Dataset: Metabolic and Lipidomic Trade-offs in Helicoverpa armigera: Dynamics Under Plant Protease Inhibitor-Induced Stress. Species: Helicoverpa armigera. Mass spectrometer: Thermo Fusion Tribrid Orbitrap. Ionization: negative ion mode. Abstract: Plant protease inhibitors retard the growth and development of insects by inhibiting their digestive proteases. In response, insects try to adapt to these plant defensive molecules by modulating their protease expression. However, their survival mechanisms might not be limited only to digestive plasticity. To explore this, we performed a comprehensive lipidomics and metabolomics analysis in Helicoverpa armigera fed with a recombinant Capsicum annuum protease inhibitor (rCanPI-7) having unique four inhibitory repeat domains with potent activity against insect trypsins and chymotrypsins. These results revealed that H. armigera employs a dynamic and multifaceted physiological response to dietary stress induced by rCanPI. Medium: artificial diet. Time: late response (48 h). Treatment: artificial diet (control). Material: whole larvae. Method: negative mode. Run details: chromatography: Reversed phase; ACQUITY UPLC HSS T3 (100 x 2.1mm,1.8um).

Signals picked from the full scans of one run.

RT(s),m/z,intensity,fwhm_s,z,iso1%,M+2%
97,725.2479,1.8e4,21,-,-,-
97,883.2136,1.4e4,11,-,-,-
97,793.2354,1.0e4,19,-,-,-
97,260.8739,1.0e4,33,-,-,-
97,551.3597,9.0e3,19,-,-,-
97,515.1322,9.0e3,11,-,-,-
99,481.2575,6.0e4,14,1,26,-
99,379.2604,3.3e4,12,-,-,-
99,461.2550,3.3e4,18,-,-,-
99,625.4149,2.7e4,14,-,-,-
99,337.2023,2.7e4,11,-,-,-
99,1191.5853,2.4e4,11,1,69,-
99,447.1437,1.7e4,23,-,-,-
99,630.5043,1.5e4,18,-,-,-
99,539.3600,1.1e4,54,-,-,-
99,351.2188,1.1e4,16,-,-,-
100,595.2684,7.2e4,12,-,-,-
100,595.2619,5.9e4,16,1,27,-
100,315.1968,4.8e4,11,-,-,-
100,1116.5657,3.9e4,14,1,71,26
100,1138.5473,2.5e4,14,1,53,-
100,445.2365,2.4e4,14,-,-,-
100,1092.5432,2.3e4,12,1,59,-
100,907.4658,1.7e4,12,-,-,-
100,462.3159,1.6e4,18,-,-,-
100,411.2756,1.5e4,45,-,-,-
100,311.1587,1.4e4,16,-,-,-
100,495.3331,1.3e4,35,-,-,-
100,680.3063,1.3e4,23,-,-,-
102,520.2419,4.0e4,16,-,-,-
102,672.2089,3.1e4,23,1,37,-
102,544.2679,2.8e4,19,1,33,-
102,694.1995,2.8e4,23,-,-,-
102,788.5089,2.7e4,7,-,-,-
102,1160.5296,2.5e4,11,1,43,-
102,620.1933,1.8e4,19,-,-,-
102,474.2354,1.6e4,18,-,-,-
102,409.2600,1.5e4,21,-,-,-
102,651.4123,1.4e4,42,-,-,-
102,588.2440,1.3e4,16,-,-,-
